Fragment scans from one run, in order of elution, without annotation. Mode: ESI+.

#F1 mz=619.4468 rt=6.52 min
strong (>30%): 619.441
weak (<5%): 129.987 151.073 245.830 251.038 284.063 293.864 324.203 331.034 338.979 340.251 350.862 360.339 416.022 426.122 437.223 538.991 548.659 566.025 571.513 611.953 617.416

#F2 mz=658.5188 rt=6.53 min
strong (>30%): 135.085 151.112 177.109 244.970 298.062 300.858 302.684 307.139 312.200 329.239 353.219 399.182 404.180 431.215 431.339 441.806 528.183 533.185 537.805 543.372 551.334 614.412

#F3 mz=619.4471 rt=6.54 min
strong (>30%): 619.440
weak (<5%): 115.047 198.946 225.869 251.079 254.160 259.807 271.154 302.715 325.068 346.821 385.124 390.883 408.027 437.234 470.155 498.838 524.858 525.866 527.424 552.610 605.304

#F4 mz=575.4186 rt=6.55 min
strong (>30%): 575.414
medium (5-30%): 393.207 432.319
weak (<5%): 159.113 193.995 195.052 201.091 287.788 301.134 317.217 318.023 324.852 337.105 382.834 394.191 400.950 425.867 488.028 515.227 522.917 525.442 548.435

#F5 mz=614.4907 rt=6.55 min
strong (>30%): 126.946 133.086 162.830 216.979 221.123 222.145 243.129 244.170 281.169 311.276 312.102 321.211 325.269 330.936 356.871 370.367 392.892 411.229 437.253 495.244 512.006 611.367

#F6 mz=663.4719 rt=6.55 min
strong (>30%): 173.132 193.073 214.882 228.139 328.839 359.757 471.187 490.084 614.032 663.478
medium (5-30%): 215.095 239.225 370.210 379.140 406.930 430.748 461.050 496.059 615.177 620.371 649.411 661.457

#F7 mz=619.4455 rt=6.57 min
strong (>30%): 150.945 170.089 190.133 205.099 240.952 255.157 260.944 335.018 344.856 350.869 352.983 359.285 367.114 372.165 450.250 479.187 504.293 517.062 547.042 615.873 617.426 617.544

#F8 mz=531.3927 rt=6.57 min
strong (>30%): 531.385
medium (5-30%): 129.993 158.078 164.924 171.014 172.190 224.889 227.142 245.225 253.862 276.204 296.784 305.102 363.656 369.857 394.250 406.227 407.182 466.945 478.263 482.172 518.339

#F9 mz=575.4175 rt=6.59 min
strong (>30%): 575.410
medium (5-30%): 137.068 156.951 191.073 234.886 241.107 260.847 283.174 289.066 297.223 393.204 402.046 439.745 447.236 456.089 474.454 499.326 506.235 514.255 519.999 546.642 546.768

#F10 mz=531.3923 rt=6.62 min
strong (>30%): 67.969 125.038 161.085 171.001 179.050 233.117 243.113 257.170 305.192 339.099 342.027 349.893 372.964 387.721 389.864 393.247 396.149 398.089 423.328 431.471 459.184 524.110

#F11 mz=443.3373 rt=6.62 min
strong (>30%): 443.335
medium (5-30%): 145.842 171.892 183.075 184.892 186.090 219.115 261.130 270.927 294.065 295.787 296.901 325.168 330.234 355.215 370.098 398.931 401.160 403.176 422.816 425.230
weak (<5%): 220.898

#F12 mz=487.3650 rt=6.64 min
strong (>30%): 487.358
medium (5-30%): 172.067 183.078 188.140 208.971 214.867 224.987 229.111 257.078 283.261 305.137 305.176 305.269 337.931 343.353 354.735 371.254 375.880 437.203 437.403 452.974 481.333

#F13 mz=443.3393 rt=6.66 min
strong (>30%): 443.335
medium (5-30%): 140.074 173.881 181.037 186.123 198.144 222.220 239.142 256.883 261.124 262.145 282.910 284.223 289.272 296.246 319.273 349.421 372.784 377.204 389.165 403.212 439.462

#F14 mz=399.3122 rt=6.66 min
strong (>30%): 140.105 177.962 224.108 232.822 269.217 273.953 278.927 281.212 293.771 294.867 296.226 301.214 309.221 313.178 314.183 333.828 357.010 363.440 384.280 393.907 394.883
medium (5-30%): 135.159

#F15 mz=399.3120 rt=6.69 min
strong (>30%): 87.966 109.053 121.097 131.088 133.108 175.020 177.018 190.103 225.157 240.134 266.136 288.115 290.899 298.147 302.787 314.882 328.186 341.225 358.139 358.215 361.238 364.127

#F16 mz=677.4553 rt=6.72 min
strong (>30%): 108.906 124.043 184.885 227.109 234.099 263.183 280.891 281.131 299.172 311.263 312.837 327.206 336.235 348.142 361.310 407.833 444.814 485.007 537.370 630.785 656.771 672.678

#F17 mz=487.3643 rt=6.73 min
strong (>30%): 138.999 152.075 165.126 193.031 202.888 215.130 243.884 250.921 252.987 258.996 266.139 280.038 305.203 361.167 392.289 397.887 401.723 413.252 425.514 439.166 483.746 484.499

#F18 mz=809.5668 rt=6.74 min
strong (>30%): 101.076 197.971 228.148 242.937 318.935 339.154 357.168 385.177 411.164 433.860 471.290 524.771 534.992 643.581 805.795 806.512 809.570
medium (5-30%): 133.982 192.943 280.911 432.874 691.652

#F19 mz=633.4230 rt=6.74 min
strong (>30%): 633.418
medium (5-30%): 128.018 159.957 188.176 189.083 196.096 215.957 242.952 286.857 289.196 294.932 297.848 307.157 317.207 433.205 461.537 471.139 491.949 506.352 587.420 605.348 609.852

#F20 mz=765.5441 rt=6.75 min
strong (>30%): 202.958 220.943 226.947 234.862 295.076 314.165 330.871 342.859 363.876 430.087 484.587 511.299 526.067 536.743 538.388 566.276 591.221 607.682 669.044 685.442 734.679 741.833

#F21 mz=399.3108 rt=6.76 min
strong (>30%): 140.149 144.098 156.080 158.105 173.095 177.130 194.094 196.116 198.156 211.111 212.145 224.874 232.131 243.098 250.121 267.160 269.844 271.118 304.869 326.141 341.365 371.225

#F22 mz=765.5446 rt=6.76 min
strong (>30%): 192.934 241.261 248.867 278.017 286.948 336.291 346.355 349.112 413.225 473.085 480.059 481.678 531.610 550.661 555.107 615.691 652.158 709.988 739.088 760.769 763.472 763.530

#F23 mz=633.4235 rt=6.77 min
strong (>30%): 400.252 633.425
medium (5-30%): 107.082 123.114 154.151 160.101 197.087 218.062 226.057 261.137 301.138 346.777 357.052 362.056 369.115 405.883 410.777 415.129 435.827 470.742 584.326 631.560

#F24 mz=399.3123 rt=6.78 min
strong (>30%): 82.031 111.982 131.104 132.131 151.859 174.988 186.976 196.121 211.125 240.134 254.940 259.156 267.142 271.114 282.153 283.841 299.223 313.858 318.846 330.204 330.237 396.327

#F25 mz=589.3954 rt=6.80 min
strong (>30%): 149.129 184.897 185.043 213.143 222.914 255.106 261.072 285.267 301.144 313.943 340.247 358.165 373.052 377.184 397.267 402.912 403.232 475.386 482.726 500.256 515.357 549.428

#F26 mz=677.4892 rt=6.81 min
strong (>30%): 677.479
medium (5-30%): 70.883 102.067 133.078 161.041 175.038 203.108 205.104 278.212 286.934 320.191 353.169 388.238 448.145 457.322 465.788 479.260 510.363 621.590 654.966 675.500
weak (<5%): 359.202

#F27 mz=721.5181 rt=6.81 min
strong (>30%): 158.962 243.952 298.790 301.213 325.103 326.170 345.251 352.014 433.901 454.848 455.808 458.054 497.242 539.147 553.283 596.667 598.409 619.934 629.480 662.413 685.467 719.079

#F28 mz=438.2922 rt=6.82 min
strong (>30%): 94.082 147.061 162.911 167.081 198.122 205.085 215.147 217.049 229.831 257.183 276.932 277.817 312.119 387.290 421.254 424.151 435.249 436.400

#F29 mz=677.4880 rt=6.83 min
strong (>30%): 677.479
medium (5-30%): 239.059
weak (<5%): 112.046 184.070 199.087 226.953 249.932 340.258 344.915 360.902 370.880 378.214 468.990 479.666 481.248 509.833 553.682 555.815 593.658 601.500 659.099 674.968

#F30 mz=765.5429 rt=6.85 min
strong (>30%): 158.965 199.053 257.062 273.222 361.870 374.322 381.227 394.883 427.235 452.787 487.182 505.729 509.828 537.412 539.989 708.455 709.568 721.504 722.478 755.469 762.927 763.196

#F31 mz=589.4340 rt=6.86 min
strong (>30%): 589.428
medium (5-30%): 394.191
weak (<5%): 128.952 130.835 243.150 251.170 301.124 333.279 346.176 393.211 424.734 451.281 470.335 475.811 517.180 522.553 545.447 547.377 554.891 581.980 583.743 587.331

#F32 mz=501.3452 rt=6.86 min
strong (>30%): 170.211 172.072 200.096 201.097 214.916 218.929 248.838 276.883 277.141 279.825 306.212 307.816 318.143 368.014 412.372 415.202 444.252 455.328 495.411 496.923 499.264 499.313

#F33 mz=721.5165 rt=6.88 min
strong (>30%): 101.058 156.943 166.089 205.084 224.915 226.965 251.185 311.289 326.889 327.069 343.131 346.802 425.837 442.027 454.173 551.295 603.385 621.391 624.004 674.723 685.462 687.433

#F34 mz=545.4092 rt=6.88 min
strong (>30%): 545.402
medium (5-30%): 92.971 123.114 128.954 145.011 190.775 203.060 214.972 256.261 261.841 305.133 315.737 349.182 370.446 378.325 394.791 423.679 427.300 456.466 515.415 517.070 537.392

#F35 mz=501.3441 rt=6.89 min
strong (>30%): 216.132 221.120 226.938 262.044 277.200 290.878 315.220 318.164 365.205 374.279 427.173 434.099 457.023 459.529 461.032 466.299 484.200 484.336 498.228 499.108 499.321 499.552

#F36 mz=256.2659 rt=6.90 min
strong (>30%): 48.897 98.960 102.088 110.068 117.959 125.096 131.083 149.866 153.080 162.127 170.096 171.102 172.111 172.158 181.090 184.112 200.208 211.099 224.110 228.168 238.161 254.172

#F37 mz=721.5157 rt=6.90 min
strong (>30%): 129.987 130.990 175.032 177.116 221.194 246.854 248.122 288.858 305.070 324.794 337.100 342.821 396.723 448.831 464.877 559.160 633.531 658.351 684.425 713.926 719.503 719.628

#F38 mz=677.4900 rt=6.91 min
strong (>30%): 677.480
weak (<5%): 157.995 179.076 186.981 189.116 226.931 295.024 314.708 346.828 386.812 423.401 424.306 437.838 452.042 525.773 536.719 538.731 566.867 592.217 635.501 667.185 674.440

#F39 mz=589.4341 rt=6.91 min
strong (>30%): 589.429
medium (5-30%): 117.060 133.089 156.941 175.127 184.892 192.050 206.086 215.924 228.836 319.190 332.265 333.224 335.265 336.085 337.261 418.325 502.087 555.307 578.938 587.402 587.530

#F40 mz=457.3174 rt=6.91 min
strong (>30%): 121.020 187.055 190.102 214.117 227.075 231.148 233.080 239.144 241.808 283.130 302.143 355.961 365.875 375.215 387.254 389.219 397.223 409.152
medium (5-30%): 59.050 178.869 191.962 293.058

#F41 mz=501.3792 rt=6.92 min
strong (>30%): 101.060 155.071 180.151 184.891 196.916 203.125 209.080 224.954 227.117 236.150 305.157 334.132 339.817 349.230 368.847 381.324 386.072 399.921 441.775 452.435 475.311 499.358

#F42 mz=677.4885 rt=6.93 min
strong (>30%): 677.479
medium (5-30%): 199.930 236.869 239.015 252.167
weak (<5%): 119.086 122.094 133.087 178.010 178.119 231.022 287.150 289.062 347.095 413.075 495.267 535.304 545.037 552.324 574.661 586.969 675.721

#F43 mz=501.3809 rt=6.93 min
strong (>30%): 501.375
medium (5-30%): 84.997 173.100 190.061 226.767 341.404 343.183 394.088 425.878 499.370
weak (<5%): 155.009 184.892 250.168 297.130 305.145 328.763 413.362 415.323 430.251 465.281 481.572 483.386

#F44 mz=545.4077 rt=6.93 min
strong (>30%): 545.401
medium (5-30%): 127.025 134.965 135.083 158.969 184.884 226.054 281.141 306.379 316.186 327.188 333.256 414.735 425.320 477.275 487.350 502.337 507.789 509.832 513.352 526.029 540.220

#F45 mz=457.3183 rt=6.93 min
strong (>30%): 88.089 136.842 138.128 217.078 219.065 247.164 250.776 272.078 295.195 296.253 303.088 303.113 311.128 315.168 346.172 399.348 411.055 411.313 433.109 442.202 454.118 454.271

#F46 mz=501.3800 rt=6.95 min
strong (>30%): 501.375
medium (5-30%): 153.075 184.889 198.876 226.743 230.042 238.167 255.217 275.007 287.119 298.745 299.805 308.018 313.266 323.157 351.223 371.186 460.275 479.425 490.779 494.025 496.878

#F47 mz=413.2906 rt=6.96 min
strong (>30%): 137.835 198.124 209.984 250.142 299.712 313.195 324.938 331.203 339.975 358.206
medium (5-30%): 242.121 313.146 411.288

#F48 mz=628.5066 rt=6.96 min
strong (>30%): 62.068 133.089 155.051 184.889 199.134 223.155 241.047 256.219 283.730 299.192 324.945 359.243 374.287 395.222 415.692 421.781 431.255 533.137 541.516 592.939 626.422 626.651

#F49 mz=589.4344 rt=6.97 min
strong (>30%): 589.427
weak (<5%): 184.887 231.170 250.174 277.171 292.694 331.327 335.207 351.690 373.218 410.228 447.311 451.501 451.547 462.054 480.791 484.061 544.183 550.373 555.350 571.631 586.468

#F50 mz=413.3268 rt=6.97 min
strong (>30%): 119.082 140.992 170.988 184.111 190.811 200.784 210.031 221.111 267.208 268.985 286.166 309.193 312.787 330.071 360.312 368.167 372.292 373.237 383.426 396.070 397.291 411.140

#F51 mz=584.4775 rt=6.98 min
strong (>30%): 111.039 162.918 177.164 184.884 208.988 217.078 220.931 264.907 284.267 287.194 288.883 298.319 301.131 302.884 345.858 363.276 370.133 377.796 388.289 524.761 569.672 581.480

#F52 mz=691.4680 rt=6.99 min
strong (>30%): 166.089 552.446 568.091 691.463
medium (5-30%): 97.061 123.083 147.109 195.010 211.192 218.929 239.077 374.884 395.753 403.000 410.881 441.329 449.769 454.776 472.262 474.219 526.221 547.675

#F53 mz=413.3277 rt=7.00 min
strong (>30%): 163.112 173.095 187.105 200.066 216.867 217.099 218.100 235.133 239.112 255.068 294.212 303.859 326.818 343.158 348.102 371.237 380.234 396.443 406.047 411.306

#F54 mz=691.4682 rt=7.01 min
strong (>30%): 691.460
medium (5-30%): 148.113 160.111 161.113 184.179 210.106 226.943 246.136 246.227 247.012 337.175 361.137 373.830 405.290 414.250 425.268 427.858 515.336 550.031 553.266 598.308 650.087

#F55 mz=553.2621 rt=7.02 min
strong (>30%): 553.256
medium (5-30%): 102.065 107.085 115.959 120.083 133.979 137.133 198.986 255.103 259.278 265.186 267.085 275.246 321.939 329.854 405.133 419.183 420.200 455.226 478.089 517.325 551.637

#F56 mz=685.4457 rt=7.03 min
strong (>30%): 164.934 182.889 214.179 252.873 278.123 301.203 311.276 327.246 331.189 343.121 343.259 345.255 384.956 386.183 440.197 538.404 553.261 596.673 624.378 679.442 682.439 683.401

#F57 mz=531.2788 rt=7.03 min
strong (>30%): 119.086 157.101
medium (5-30%): 93.071 102.067 120.083 129.059 133.057 182.185 215.132 224.880 225.140 250.118 250.155 255.084 263.128 284.784 345.152 349.212 357.928 385.264 396.082 453.271

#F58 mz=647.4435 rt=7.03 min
strong (>30%): 647.446
medium (5-30%): 74.070 107.959 121.014 206.910 271.144 283.315 288.842 341.335 368.206 464.968 471.325 504.311 541.267 546.712 558.413 581.178 602.951 613.307 644.394 645.496 647.434

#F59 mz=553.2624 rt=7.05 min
strong (>30%): 553.255
medium (5-30%): 115.962 122.107 160.938 163.142 182.897 184.895 187.080 209.066 227.934 263.186 302.167 310.128 324.794 330.186 339.396 360.864 419.194 453.982 510.187 513.808 551.344

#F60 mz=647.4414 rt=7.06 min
strong (>30%): 105.005 129.987 131.158 184.895 240.970 250.174 257.231 299.947 325.239 325.738 336.140 337.083 346.784 368.182 402.089 419.226 507.171 557.411 644.257 645.086 645.450 645.647

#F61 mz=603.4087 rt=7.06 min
strong (>30%): 603.407
medium (5-30%): 105.911 173.121 182.889 220.945 260.304 261.835 287.815 319.159 334.872 342.133 351.731 376.311 389.978 403.220 455.272 515.501 529.362 537.393 542.837 549.339 601.378

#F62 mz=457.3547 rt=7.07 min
strong (>30%): 457.349
medium (5-30%): 163.010 184.111 208.123 228.154 256.204 315.157 318.253 334.970 383.364 427.363 441.391 455.332
weak (<5%): 139.973 169.111 258.164 280.054 356.202 373.110 392.143 394.713 396.966

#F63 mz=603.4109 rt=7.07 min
strong (>30%): 603.403
medium (5-30%): 71.889 104.997 145.035 184.889 276.836 282.869 291.160 301.200 307.743 327.177 358.821 393.196 407.154 435.295 461.387 465.771 532.454 537.375 556.242 587.230 596.332

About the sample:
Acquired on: maXis
Study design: A library of known pharmacologically active compounds was pooled by plate row and analysed by LC-MS/MS to build reference spectra for a spectral library. Each run holds a pool of compounds from one library stock plate, with no biological comparison.
Sample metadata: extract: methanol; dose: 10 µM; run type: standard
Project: NIH Pharmacologically Active Library
Repository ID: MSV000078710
